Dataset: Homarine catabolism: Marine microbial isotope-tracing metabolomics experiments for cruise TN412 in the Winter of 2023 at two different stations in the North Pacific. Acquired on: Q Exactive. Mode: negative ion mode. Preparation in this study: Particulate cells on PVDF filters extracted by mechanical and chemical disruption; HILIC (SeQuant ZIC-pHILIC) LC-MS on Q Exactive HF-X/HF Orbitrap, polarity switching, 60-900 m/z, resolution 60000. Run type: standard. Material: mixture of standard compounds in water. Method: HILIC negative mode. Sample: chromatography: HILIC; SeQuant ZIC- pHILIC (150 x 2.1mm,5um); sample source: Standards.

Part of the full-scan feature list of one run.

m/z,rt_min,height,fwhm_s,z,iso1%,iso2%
80.916,6.98,3.6e4,6,-,-,-
95.975,6.98,3.4e4,14,-,-,-
103.998,6.98,2.9e4,10,-,-,-
61.027,7.01,7.5e4,8,-,-,-
199.170,7.01,4.5e4,43,-,-,-
141.000,7.04,1.1e5,39,-,-,-
560.875,7.06,2.7e4,7,-,-,-
124.023,7.07,3.1e4,6,-,-,-
129.055,7.09,3.6e4,17,-,-,-
188.092,7.09,2.3e4,7,-,-,-
142.050,7.10,1.5e5,17,-,-,-
86.024,7.10,5.1e4,13,-,-,-
273.077,7.10,3.2e4,8,-,-,-
120.056,7.12,9.5e4,3,-,-,-
184.007,7.12,4.1e4,37,-,-,-
167.053,7.15,3.0e4,12,-,-,-
324.075,7.16,6.6e4,19,-,-,-
136.027,7.16,4.5e4,10,-,-,-
93.017,7.16,2.7e4,10,-,-,-
114.935,7.18,6.6e4,9,-,-,-
197.005,7.20,4.4e4,17,-,-,-
293.052,7.21,8.5e4,11,-,-,-
220.009,7.21,7.9e4,11,-,-,-
315.034,7.21,4.1e4,8,-,-,-
214.081,7.23,1.6e5,6,-,-,-
167.057,7.23,1.3e5,174,-,-,-
346.119,7.23,1.3e5,15,-,-,-
215.003,7.23,8.6e4,21,-,-,-
226.950,7.23,2.8e4,10,-,-,-
127.947,7.23,2.5e4,8,-,-,-
175.011,7.27,1.4e5,16,-,-,-
145.123,7.27,4.1e4,37,-,-,-
86.024,7.33,9.9e4,10,-,-,-
154.947,7.33,4.9e4,38,-,-,-
87.008,7.33,2.8e4,10,-,-,-
82.029,7.35,1.7e5,4,-,-,-
150.066,7.35,1.4e5,3,-,-,-
136.051,7.35,1.3e5,3,-,-,-
81.045,7.35,1.3e5,5,-,-,-
163.062,7.35,1.3e5,4,-,-,-
123.055,7.35,1.2e5,4,-,-,-
147.067,7.35,1.1e5,4,-,-,-
95.024,7.35,1.0e5,4,-,-,-
131.035,7.35,9.7e4,9,-,-,-
138.066,7.35,8.4e4,7,-,-,-
212.876,7.35,4.0e4,8,-,-,-
137.035,7.35,4.0e4,14,-,-,-
94.029,7.35,3.2e4,6,-,-,-
221.154,7.35,2.8e4,7,-,-,-
151.039,7.38,4.9e4,10,-,-,-
219.175,7.39,4.2e4,33,-,-,-
61.027,7.41,7.9e4,15,-,-,-
132.983,7.41,5.1e4,10,-,-,-
134.046,7.41,2.7e4,10,-,-,-
172.976,7.44,3.4e4,9,-,-,-
116.933,7.46,3.3e4,11,-,-,-
122.966,7.50,3.6e4,22,-,-,-
80.916,7.50,3.5e4,14,-,-,-
61.027,7.52,6.6e4,9,-,-,-
180.958,7.52,4.9e4,32,-,-,-
93.017,7.52,3.3e4,7,-,-,-
87.008,7.52,2.6e4,5,-,-,-
92.024,7.53,1.7e5,5,-,-,-
61.004,7.55,6.0e4,6,-,-,-
79.956,7.56,4.1e4,11,-,-,-
157.051,7.58,5.0e4,7,-,-,-
188.077,7.58,4.0e4,8,-,-,-
115.003,7.58,3.2e4,22,-,-,-
222.970,7.59,3.9e4,4,-,-,-
150.014,7.59,3.4e4,5,-,-,-
82.960,7.61,4.5e4,9,-,-,-
228.070,7.61,4.2e4,21,-,-,-
151.039,7.61,3.8e4,47,-,-,-
169.098,7.62,1.5e5,104,-,-,-
226.950,7.62,2.6e4,5,-,-,-
124.033,7.62,2.5e4,22,-,-,-
128.034,7.62,2.2e4,7,-,-,-
61.004,7.64,6.6e4,16,-,-,-
164.035,7.64,4.3e4,6,-,-,-
306.058,7.64,3.9e4,13,-,-,-
250.036,7.64,3.8e4,14,-,-,-
150.015,7.64,3.2e4,7,-,-,-
117.018,7.65,3.9e4,15,-,-,-
141.000,7.67,1.2e5,38,-,-,-
146.965,7.67,7.6e4,16,-,-,-
81.045,7.67,3.1e4,6,-,-,-
238.127,7.67,3.0e4,7,-,-,-
127.947,7.67,2.5e4,16,-,-,-
184.007,7.68,3.7e4,27,-,-,-
74.990,7.68,3.5e4,10,-,-,-
61.027,7.73,5.9e4,21,-,-,-
212.876,7.74,4.2e4,77,-,-,-
194.906,7.74,3.6e4,18,-,-,-
78.918,7.77,3.1e4,5,-,-,-
337.906,7.81,1.2e5,33,-,-,-
172.957,7.81,9.2e4,72,-,-,-
339.904,7.81,5.0e4,25,-,-,-
61.004,7.82,4.9e4,11,-,-,-
75.993,7.84,7.9e4,37,-,-,-
164.034,7.84,3.6e4,12,-,-,-
135.035,7.84,2.9e4,12,-,-,-
143.070,7.84,2.4e4,5,-,-,-
129.055,7.87,4.1e4,35,-,-,-
350.027,7.88,1.2e5,15,-,-,-
408.018,7.90,4.4e4,18,-,-,-
368.025,7.91,1.2e5,16,-,-,-
657.098,7.91,3.4e4,10,-,-,-
116.933,7.91,2.3e4,10,-,-,-
134.046,7.93,4.4e4,21,-,-,-
134.981,7.94,3.5e4,7,-,-,-
107.035,7.96,1.6e5,6,-,-,-
109.040,7.96,1.3e5,6,-,-,-
61.004,7.96,6.1e4,15,-,-,-
539.134,7.96,6.1e4,20,-,-,-
123.055,7.96,4.9e4,5,-,-,-
65.013,7.99,1.1e5,5,-,-,-
91.029,7.99,9.3e4,8,-,-,-
92.024,7.99,7.6e4,8,-,-,-
184.007,7.99,4.9e4,31,-,-,-
61.007,8.00,3.6e4,8,-,-,-
143.070,8.00,3.1e4,8,-,-,-
127.947,8.00,3.1e4,11,-,-,-
152.034,8.02,2.7e4,8,-,-,-
61.017,8.03,1.3e5,7,-,-,-
283.629,8.03,3.7e4,9,-,-,-
148.112,8.06,5.4e4,286,-,-,-
178.071,8.08,1.6e5,11,-,-,-
138.019,8.08,6.6e4,4,-,-,-
61.037,8.08,3.2e4,6,-,-,-
219.175,8.11,4.0e4,37,-,-,-
145.122,8.13,4.1e4,37,-,-,-
61.027,8.14,6.6e4,40,-,-,-
93.017,8.16,4.2e4,13,-,-,-
150.066,8.17,1.5e5,4,-,-,-
159.067,8.17,1.5e5,5,-,-,-
82.029,8.17,1.4e5,7,-,-,-
81.045,8.17,1.2e5,5,-,-,-
138.066,8.17,1.1e5,4,-,-,-
110.035,8.17,1.0e5,4,-,-,-
111.055,8.17,1.0e5,5,-,-,-
65.997,8.17,9.8e4,5,-,-,-
86.024,8.17,9.2e4,7,-,-,-
95.024,8.17,9.0e4,4,-,-,-
173.083,8.17,8.1e4,4,-,-,-
94.029,8.17,4.8e4,8,-,-,-
111.019,8.17,4.1e4,36,-,-,-
171.067,8.19,1.7e5,4,-,-,-
133.051,8.19,1.5e5,4,-,-,-
157.051,8.19,1.4e5,4,-,-,-
61.004,8.19,5.4e4,7,-,-,-
150.041,8.19,4.6e4,12,-,-,-
202.072,8.19,4.3e4,8,-,-,-
135.030,8.19,3.7e4,5,-,-,-
77.968,8.19,2.7e4,9,-,-,-
134.981,8.19,2.6e4,11,-,-,-
350.072,8.20,4.9e4,14,-,-,-
211.278,8.20,4.5e4,30,-,-,-
306.070,8.22,1.6e5,13,-,-,-
288.072,8.22,1.1e5,11,-,-,-
533.187,8.22,8.2e4,8,-,-,-
477.177,8.22,6.3e4,15,-,-,-
161.030,8.22,5.7e4,11,-,-,-
103.998,8.23,4.7e4,65,-,-,-
267.086,8.25,4.5e4,17,-,-,-
163.006,8.25,4.1e4,5,-,-,-
124.041,8.28,2.7e4,6,-,-,-
209.969,8.31,6.3e4,16,-,-,-
392.089,8.32,6.4e4,10,-,-,-
114.935,8.32,4.6e4,33,-,-,-
144.957,8.32,3.4e4,8,-,-,-
211.912,8.32,3.2e4,17,-,-,-
138.019,8.35,8.8e4,48,-,-,-
222.962,8.35,3.9e4,8,-,-,-
214.080,8.37,1.6e5,17,-,-,-
272.972,8.37,1.4e5,9,-,-,-
336.080,8.37,7.3e4,11,-,-,-
146.972,8.37,5.8e4,12,-,-,-
171.138,8.37,5.4e4,49,-,-,-
164.971,8.38,1.7e5,12,-,-,-
135.944,8.38,1.2e5,74,-,-,-
125.990,8.38,1.1e5,9,-,-,-
122.975,8.38,5.5e4,21,-,-,-
339.905,8.38,4.7e4,16,-,-,-
129.055,8.38,3.8e4,49,-,-,-
199.170,8.38,3.7e4,7,-,-,-
298.957,8.40,5.7e4,9,-,-,-
61.017,8.41,1.5e5,11,-,-,-
61.036,8.41,7.3e4,30,-,-,-
204.964,8.41,5.2e4,11,-,-,-
226.951,8.41,3.6e4,26,-,-,-
228.069,8.44,3.2e4,11,-,-,-
82.960,8.49,3.4e4,9,-,-,-
332.084,8.52,6.1e4,11,-,-,-
123.055,8.52,5.5e4,6,-,-,-
354.066,8.52,3.4e4,11,-,-,-
184.007,8.54,4.3e4,21,-,-,-
142.050,8.55,1.4e5,17,-,-,-
355.100,8.55,8.6e4,12,-,-,-
503.192,8.55,3.6e4,15,-,-,-
133.032,8.55,2.4e4,12,-,-,-
202.072,8.57,8.5e4,20,-,-,-
585.216,8.57,5.9e4,13,-,-,-
314.074,8.57,5.0e4,15,-,-,-
219.175,8.57,3.0e4,11,-,-,-
117.018,8.58,3.7e4,23,-,-,-
141.000,8.60,1.2e5,67,-,-,-
83.013,8.60,3.7e4,21,-,-,-
61.027,8.61,6.1e4,13,-,-,-
94.037,8.61,2.6e4,6,-,-,-
93.017,8.63,4.1e4,27,-,-,-
136.990,8.63,3.6e4,13,-,-,-
87.008,8.63,3.4e4,8,-,-,-
199.170,8.64,3.8e4,9,-,-,-
65.013,8.67,1.6e5,8,-,-,-
92.024,8.67,1.2e5,3,-,-,-
82.040,8.67,1.1e5,5,-,-,-
68.013,8.67,1.1e5,9,-,-,-
82.029,8.67,9.7e4,7,-,-,-
81.045,8.67,8.6e4,9,-,-,-
148.051,8.67,7.4e4,7,-,-,-
123.055,8.67,6.7e4,7,-,-,-
163.062,8.67,6.2e4,6,-,-,-
111.055,8.67,6.0e4,7,-,-,-
107.024,8.67,5.1e4,6,-,-,-
157.051,8.67,4.0e4,5,-,-,-
136.051,8.69,8.0e4,7,-,-,-
150.066,8.69,7.8e4,6,-,-,-
74.024,8.69,3.5e4,17,-,-,-
214.080,8.71,1.7e5,26,-,-,-
120.056,8.72,1.5e5,6,-,-,-
105.045,8.72,9.3e4,7,-,-,-
133.051,8.72,8.8e4,6,-,-,-
121.051,8.72,8.4e4,8,-,-,-
171.067,8.72,7.2e4,8,-,-,-
134.035,8.72,6.8e4,7,-,-,-
159.067,8.72,4.0e4,6,-,-,-
157.011,8.72,3.5e4,15,-,-,-
128.034,8.72,2.9e4,12,-,-,-
226.950,8.74,2.9e4,10,-,-,-
61.027,8.75,6.8e4,29,-,-,-
117.928,8.75,3.0e4,17,-,-,-
282.058,8.78,1.5e5,14,-,-,-
264.060,8.78,7.2e4,16,-,-,-
453.166,8.78,4.5e4,11,-,-,-
170.996,8.80,1.6e5,66,-,-,-
346.082,8.80,4.7e4,15,-,-,-
77.968,8.80,4.0e4,10,-,-,-
256.059,8.81,1.2e5,20,-,-,-
100.039,8.81,1.1e5,36,-,-,-
258.056,8.81,4.9e4,41,-,-,-
145.123,8.81,3.4e4,33,-,-,-
137.986,8.83,5.6e4,11,-,-,-
119.034,8.83,5.3e4,20,-,-,-
122.975,8.83,4.2e4,7,-,-,-
80.916,8.85,4.0e4,69,-,-,-
326.062,8.85,3.7e4,13,-,-,-
123.999,8.85,2.6e4,23,-,-,-
110.035,8.86,1.0e5,16,-,-,-
61.004,8.91,6.7e4,7,-,-,-
339.904,8.91,5.1e4,11,-,-,-
114.935,8.95,4.6e4,10,-,-,-
105.045,8.97,1.7e5,12,-,-,-
65.013,8.97,1.5e5,7,-,-,-
82.040,8.97,1.3e5,9,-,-,-
82.029,8.97,1.3e5,13,-,-,-
148.051,8.97,1.2e5,6,-,-,-
150.066,8.97,1.2e5,6,-,-,-
136.051,8.97,1.1e5,6,-,-,-
123.055,8.97,1.1e5,9,-,-,-
68.013,8.97,1.1e5,7,-,-,-
134.035,8.97,1.0e5,9,-,-,-
157.051,8.97,1.0e5,6,-,-,-
163.062,8.97,9.7e4,7,-,-,-
86.024,8.97,9.2e4,13,-,-,-
159.067,8.97,8.9e4,8,-,-,-
95.024,8.97,7.6e4,6,-,-,-
81.045,8.97,6.3e4,13,-,-,-
144.056,8.97,5.5e4,6,-,-,-
134.071,8.97,2.9e4,6,-,-,-
145.051,8.98,1.6e5,9,-,-,-
130.040,8.98,1.6e5,6,-,-,-
131.035,8.98,1.3e5,6,-,-,-
171.067,8.98,1.2e5,6,-,-,-
118.040,8.98,1.1e5,6,-,-,-
186.078,8.98,9.1e4,6,-,-,-
133.051,8.98,8.8e4,6,-,-,-
111.019,8.98,7.2e4,6,-,-,-
162.067,8.98,7.1e4,6,-,-,-
146.071,8.98,6.9e4,5,-,-,-
147.067,8.98,6.2e4,6,-,-,-
175.062,8.98,5.0e4,5,-,-,-
189.077,8.98,4.8e4,6,-,-,-
108.056,8.98,3.8e4,6,-,-,-
146.024,9.00,5.4e4,72,-,-,-
90.009,9.02,5.6e4,8,-,-,-
219.175,9.02,4.2e4,28,-,-,-
137.035,9.02,3.6e4,6,-,-,-
78.918,9.02,3.2e4,12,-,-,-
211.912,9.02,3.1e4,12,-,-,-
133.015,9.03,9.6e4,11,-,-,-
133.032,9.03,3.3e4,6,-,-,-
128.034,9.05,2.0e4,5,-,-,-
190.022,9.06,1.3e5,13,-,-,-
172.023,9.06,7.5e4,14,-,-,-
127.947,9.06,2.9e4,32,-,-,-
239.140,9.08,3.1e4,8,-,-,-
361.130,9.08,2.9e4,9,-,-,-
117.928,9.08,2.2e4,13,-,-,-
87.008,9.11,5.0e4,28,-,-,-
82.960,9.11,3.1e4,13,-,-,-
268.071,9.12,1.0e5,73,-,-,-
145.122,9.12,3.1e4,11,-,-,-
61.017,9.14,1.2e5,13,-,-,-
94.992,9.14,3.8e4,15,-,-,-
238.949,9.14,3.5e4,15,-,-,-
72.992,9.14,3.2e4,9,-,-,-
174.974,9.14,3.1e4,7,-,-,-
172.957,9.15,1.3e5,64,-,-,-
151.039,9.15,5.4e4,47,-,-,-
117.018,9.15,3.9e4,47,-,-,-
215.009,9.15,2.8e4,9,-,-,-
93.017,9.15,2.3e4,6,-,-,-
95.979,9.20,1.4e5,221,1,14,-
61.001,9.20,1.3e5,22,-,-,-
180.957,9.20,6.3e4,15,-,-,-
194.906,9.20,4.9e4,33,-,-,-
212.876,9.21,3.7e4,48,-,-,-
114.019,9.21,3.1e4,8,-,-,-
228.070,9.21,2.7e4,8,-,-,-
145.051,9.23,1.4e5,5,-,-,-
120.056,9.23,1.4e5,5,-,-,-
121.051,9.23,1.1e5,6,-,-,-
136.051,9.23,9.2e4,6,-,-,-
130.040,9.23,9.1e4,5,-,-,-
171.067,9.23,7.6e4,7,-,-,-
81.045,9.23,6.6e4,7,-,-,-
159.067,9.23,5.9e4,6,-,-,-
198.956,9.23,5.7e4,35,-,-,-
147.067,9.23,4.8e4,6,-,-,-
65.013,9.25,1.5e5,4,-,-,-
141.000,9.25,1.1e5,57,-,-,-
110.035,9.25,8.9e4,6,-,-,-
61.017,9.28,1.2e5,4,-,-,-
154.947,9.28,5.9e4,45,-,-,-
283.629,9.28,4.2e4,65,-,-,-
199.170,9.28,4.2e4,8,-,-,-
61.027,9.29,7.1e4,20,-,-,-
256.947,9.32,4.9e4,16,-,-,-
61.005,9.34,7.0e4,24,-,-,-
129.055,9.34,4.2e4,44,-,-,-
145.122,9.35,4.3e4,21,-,-,-
219.175,9.37,4.0e4,17,-,-,-
349.111,9.38,5.2e4,12,-,-,-
235.994,9.38,4.6e4,9,-,-,-
277.054,9.38,3.9e4,6,-,-,-
178.002,9.40,6.9e4,10,-,-,-
93.045,9.40,4.0e4,8,-,-,-
79.956,9.41,1.3e5,14,-,-,-
152.971,9.41,8.1e4,13,-,-,-
140.918,9.41,5.4e4,10,-,-,-
196.013,9.43,7.3e4,7,-,-,-
212.132,9.43,5.5e4,168,-,-,-
254.004,9.43,5.4e4,16,-,-,-
139.022,9.43,5.1e4,9,-,-,-
171.138,9.43,4.7e4,75,-,-,-
151.025,9.45,1.1e5,8,-,-,-
61.017,9.45,9.5e4,4,-,-,-
142.916,9.46,5.2e4,11,-,-,-
215.009,9.46,3.8e4,13,-,-,-
368.042,9.48,1.2e5,13,-,-,-
61.027,9.49,7.1e4,9,-,-,-
199.170,9.49,3.5e4,15,-,-,-
65.013,9.51,1.6e5,12,-,-,-
157.051,9.51,8.1e4,11,-,-,-
308.968,9.51,6.0e4,9,-,-,-
137.035,9.51,5.2e4,6,-,-,-
238.949,9.51,2.8e4,8,-,-,-
235.121,9.52,4.3e4,21,-,-,-
105.045,9.54,1.6e5,7,-,-,-
120.056,9.54,1.6e5,8,-,-,-
131.035,9.54,9.4e4,7,-,-,-
90.009,9.55,5.1e4,8,-,-,-
192.972,9.57,5.0e4,32,-,-,-
157.005,9.60,1.0e5,11,-,-,-
216.963,9.60,3.8e4,6,-,-,-
92.024,9.62,1.3e5,5,-,-,-
194.982,9.63,1.5e5,10,-,-,-
136.990,9.63,6.6e4,10,-,-,-
283.630,9.63,4.5e4,18,-,-,-
176.983,9.63,4.3e4,7,-,-,-
137.940,9.63,3.9e4,6,-,-,-
156.000,9.65,1.0e5,9,-,-,-
234.962,9.65,5.8e4,7,-,-,-
284.268,9.65,4.5e4,58,-,-,-
61.027,9.66,6.9e4,12,-,-,-
61.003,9.66,5.6e4,16,-,-,-
275.104,9.69,5.5e4,14,-,-,-
150.041,9.69,4.0e4,11,-,-,-
295.120,9.71,4.1e4,11,-,-,-
355.077,9.71,3.8e4,10,-,-,-
